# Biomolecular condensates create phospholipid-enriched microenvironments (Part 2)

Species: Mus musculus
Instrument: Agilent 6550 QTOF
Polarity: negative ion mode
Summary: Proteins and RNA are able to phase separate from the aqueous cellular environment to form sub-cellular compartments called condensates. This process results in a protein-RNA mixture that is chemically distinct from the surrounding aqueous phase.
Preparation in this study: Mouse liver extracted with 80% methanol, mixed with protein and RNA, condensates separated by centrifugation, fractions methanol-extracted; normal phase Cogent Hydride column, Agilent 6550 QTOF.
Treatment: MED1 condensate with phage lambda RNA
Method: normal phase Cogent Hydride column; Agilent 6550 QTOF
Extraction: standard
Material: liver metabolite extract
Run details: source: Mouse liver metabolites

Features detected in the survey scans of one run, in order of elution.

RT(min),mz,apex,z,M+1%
1.20,691.022,1.5e4,-,-
1.20,630.023,1.5e4,-,-
1.20,805.029,1.5e4,1,82
1.20,827.032,1.5e4,1,84
1.20,743.026,1.5e4,-,-
1.20,703.025,1.5e4,-,-
1.20,697.024,1.5e4,-,-
1.20,739.028,1.5e4,-,-
1.20,795.028,1.5e4,-,-
1.20,653.022,1.4e4,-,-
1.20,773.029,1.4e4,-,-
1.20,548.019,1.4e4,-,-
1.20,819.030,1.4e4,1,81
1.20,571.016,1.4e4,-,-
1.20,815.032,1.4e4,-,-
1.20,688.026,1.4e4,-,-
1.20,717.022,1.4e4,-,-
1.20,789.031,1.4e4,-,-
1.20,498.018,1.4e4,-,-
1.20,797.032,1.4e4,-,-
1.20,566.017,1.4e4,-,-
1.20,803.034,1.4e4,-,-
1.20,799.029,1.4e4,-,-
1.20,749.024,1.4e4,-,-
1.20,787.029,1.4e4,-,-
1.20,443.014,1.4e4,-,-
1.20,771.031,1.4e4,-,-
1.20,801.030,1.4e4,-,-
1.20,416.014,1.3e4,-,-
1.20,753.029,1.3e4,-,-
1.20,612.023,1.3e4,-,-
1.20,839.033,1.3e4,-,-
1.20,694.028,1.3e4,-,-
1.20,779.029,1.3e4,-,-
1.20,813.029,1.3e4,-,-
1.20,770.032,1.3e4,-,-
1.20,650.027,1.3e4,-,-
1.20,865.035,1.3e4,-,-
1.20,439.010,1.3e4,-,-
1.20,642.024,1.3e4,-,-
1.20,738.029,1.3e4,-,-
1.20,843.034,1.3e4,-,-
1.20,580.021,1.3e4,-,-
1.20,785.030,1.3e4,-,-
1.20,720.029,1.3e4,-,-
1.20,668.027,1.3e4,-,-
1.20,883.036,1.3e4,-,-
1.20,530.020,1.3e4,-,-
1.20,851.033,1.3e4,-,-
1.20,606.022,1.3e4,-,-
1.20,600.021,1.3e4,-,-
1.20,712.029,1.3e4,-,-
1.20,594.023,1.3e4,-,-
1.20,859.034,1.3e4,-,-
1.20,776.032,1.3e4,-,-
1.20,484.014,1.3e4,-,-
1.20,875.035,1.2e4,-,-
1.20,744.030,1.2e4,-,-
1.20,855.035,1.2e4,-,-
1.20,895.034,1.2e4,-,-
1.20,835.033,1.2e4,-,-
1.20,782.033,1.2e4,-,-
1.20,686.025,1.2e4,-,-
1.20,847.037,1.2e4,-,-
1.20,885.038,1.2e4,-,-
1.22,377.197,3.8e4,-,-
1.22,496.273,3.7e4,-,-
1.22,501.179,2.5e4,-,-
1.22,115.004,2.3e4,-,-
1.22,264.994,1.6e4,-,-
1.22,767.027,1.4e4,-,-
1.22,312.010,1.4e4,-,-
1.22,196.986,1.3e4,-,-
1.22,676.029,1.3e4,-,-
1.22,768.031,1.3e4,-,-
1.22,662.026,1.3e4,-,-
1.22,680.027,1.3e4,-,-
1.22,802.034,1.3e4,-,-
1.22,690.025,1.3e4,-,-
1.22,889.037,1.3e4,-,-
1.22,724.028,1.2e4,-,-
1.22,877.035,1.2e4,-,-
1.22,752.032,1.2e4,-,-
1.22,871.035,1.2e4,-,-
1.22,800.033,1.2e4,-,-
1.22,817.032,1.2e4,-,-
1.22,758.031,1.2e4,-,-
1.22,905.038,1.2e4,-,-
1.22,897.039,1.2e4,-,-
1.22,863.035,1.1e4,-,-
1.24,220.988,2.0e4,-,-
1.24,1036.008,1.8e4,-,-
1.24,533.014,1.6e4,-,-
1.24,696.028,1.5e4,-,-
1.24,823.033,1.4e4,-,-
1.24,592.020,1.3e4,-,-
1.24,656.029,1.3e4,-,-
1.24,658.031,1.3e4,-,-
1.24,867.037,1.2e4,-,-
1.24,616.025,1.2e4,-,-
1.24,574.020,1.2e4,-,-
1.24,584.022,1.2e4,-,-
1.24,716.029,1.2e4,-,-
1.24,903.038,1.2e4,-,-
1.25,391.005,4.5e4,1,36
1.25,188.982,3.3e4,-,-
1.25,235.954,3.0e4,-,-
1.25,138.985,2.1e4,-,-
1.25,356.172,1.7e4,-,-
1.25,682.028,1.3e4,-,-
1.25,440.097,1.2e4,-,-
1.25,869.034,1.2e4,-,-
1.25,796.033,1.2e4,-,-
1.25,825.031,1.2e4,-,-
1.25,692.026,1.2e4,-,-
1.25,811.029,1.2e4,-,-
1.25,402.010,1.1e4,-,-
1.27,155.866,4.1e4,-,-
1.27,422.230,3.7e4,-,-
1.27,664.308,3.5e4,-,-
1.27,865.501,1.3e4,-,-
1.27,602.024,1.2e4,-,-
1.27,742.028,1.2e4,-,-
1.29,608.246,4.2e4,-,-
1.29,183.005,3.9e4,-,-
1.29,686.270,2.7e4,-,-
1.29,714.300,1.8e4,-,-
1.29,196.990,1.4e4,-,-
1.29,562.021,1.3e4,-,-
1.29,374.012,1.3e4,-,-
1.29,652.026,1.1e4,-,-
1.30,903.334,4.1e4,-,-
1.30,1195.528,3.1e4,1,72
1.30,212.981,2.4e4,-,-
1.30,905.334,2.0e4,-,-
1.30,1209.542,2.0e4,-,-
1.30,94.995,1.8e4,-,-
1.30,503.003,1.7e4,-,-
1.30,132.923,1.5e4,-,-
1.30,471.000,1.4e4,-,-
1.30,685.020,1.4e4,-,-
1.30,424.011,1.3e4,-,-
1.30,482.018,1.1e4,-,-
1.32,698.286,3.2e4,-,-
1.32,485.000,2.6e4,-,-
1.32,517.005,2.6e4,-,-
1.32,499.011,2.4e4,1,51
1.32,531.013,2.1e4,-,-
1.32,535.006,2.0e4,-,-
1.32,818.489,1.9e4,-,-
1.32,495.303,1.6e4,-,-
1.32,539.015,1.4e4,-,-
1.32,262.995,1.4e4,-,-
1.32,445.008,1.4e4,-,-
1.32,272.002,1.3e4,-,-
1.32,320.004,1.3e4,-,-
1.32,933.038,1.2e4,-,-
1.32,241.010,1.2e4,-,-
1.32,228.997,1.2e4,-,-
1.32,654.026,1.1e4,-,-
1.32,756.031,1.0e4,-,-
1.34,467.005,2.8e4,-,-
1.34,452.994,2.4e4,-,-
1.34,564.344,2.3e4,-,-
1.34,491.003,2.3e4,-,-
1.34,234.996,1.8e4,-,-
1.34,611.020,1.6e4,-,-
1.34,246.996,1.6e4,-,-
1.34,493.014,1.6e4,-,-
1.34,497.011,1.5e4,-,-
1.34,803.020,1.3e4,-,-
1.34,638.024,1.2e4,-,-
1.34,642.023,1.1e4,-,-
1.35,479.224,2.7e4,-,-
1.35,481.012,2.0e4,-,-
1.35,326.025,1.6e4,-,-
1.35,329.025,1.6e4,-,-
1.37,434.999,3.0e4,-,-
1.37,347.179,2.5e4,-,-
1.37,904.338,2.4e4,-,-
1.37,449.010,2.2e4,-,-
1.37,292.994,1.7e4,-,-
1.37,138.891,1.3e4,-,-
1.37,413.009,1.3e4,-,-
1.39,283.135,3.5e4,-,-
1.39,130.944,2.7e4,-,-
1.39,417.008,2.5e4,-,-
1.39,402.997,2.5e4,-,-
1.39,100.934,1.8e4,-,-
1.39,525.021,1.7e4,-,-
1.39,275.022,1.5e4,-,-
1.39,214.970,1.4e4,-,-
1.39,188.000,1.4e4,-,-
1.40,390.241,3.8e4,-,-
1.40,219.021,2.0e4,-,-
1.40,307.003,1.8e4,-,-
1.40,313.002,1.5e4,-,-
1.40,415.006,1.5e4,-,-
1.40,439.008,1.5e4,-,-
1.42,187.098,3.7e4,-,-
